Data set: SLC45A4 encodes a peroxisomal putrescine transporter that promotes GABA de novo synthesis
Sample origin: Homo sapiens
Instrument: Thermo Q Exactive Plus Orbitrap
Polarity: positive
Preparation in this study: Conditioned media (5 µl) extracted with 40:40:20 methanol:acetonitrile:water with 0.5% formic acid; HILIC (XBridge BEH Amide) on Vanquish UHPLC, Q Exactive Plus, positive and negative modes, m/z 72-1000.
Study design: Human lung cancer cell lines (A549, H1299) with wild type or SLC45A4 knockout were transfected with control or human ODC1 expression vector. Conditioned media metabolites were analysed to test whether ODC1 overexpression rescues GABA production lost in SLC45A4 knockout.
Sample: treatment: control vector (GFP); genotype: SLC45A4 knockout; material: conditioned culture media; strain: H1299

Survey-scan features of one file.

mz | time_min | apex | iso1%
73.077 | 0.16 | 1.6e5 | -
225.029 | 0.41 | 9.4e4 | -
201.976 | 0.41 | 8.4e4 | -
184.003 | 0.41 | 8.2e4 | -
243.003 | 0.60 | 4.6e4 | -
115.062 | 0.63 | 5.1e4 | -
301.213 | 0.85 | 5.3e4 | -
535.884 | 0.91 | 1.7e5 | -
239.089 | 0.95 | 5.8e4 | -
597.913 | 0.98 | 2.3e5 | -
614.939 | 0.98 | 1.9e5 | -
535.884 | 0.98 | 1.5e5 | -
214.988 | 0.98 | 1.2e5 | -
172.058 | 0.99 | 6.6e4 | -
140.068 | 1.01 | 4.7e4 | -
295.159 | 1.01 | 4.6e4 | -
597.913 | 1.04 | 2.8e5 | -
614.939 | 1.04 | 2.7e5 | -
535.884 | 1.04 | 1.7e5 | -
576.911 | 1.04 | 1.4e5 | -
214.988 | 1.04 | 1.4e5 | -
595.935 | 1.04 | 8.0e4 | -
256.014 | 1.04 | 7.1e4 | -
535.884 | 1.09 | 2.0e5 | -
588.959 | 1.09 | 1.1e5 | -
214.988 | 1.10 | 1.5e5 | -
576.911 | 1.10 | 1.4e5 | -
619.882 | 1.10 | 7.6e4 | -
535.884 | 1.15 | 1.7e5 | -
595.936 | 1.15 | 1.3e5 | -
588.959 | 1.15 | 1.1e5 | -
619.882 | 1.15 | 9.7e4 | -
391.285 | 1.15 | 2.8e5 | 31
214.988 | 1.15 | 1.5e5 | -
508.319 | 1.15 | 8.0e4 | -
490.345 | 1.15 | 7.7e4 | -
390.239 | 1.15 | 6.0e4 | -
473.318 | 1.15 | 5.4e4 | -
493.328 | 1.15 | 5.0e4 | -
198.186 | 1.16 | 9.1e4 | -
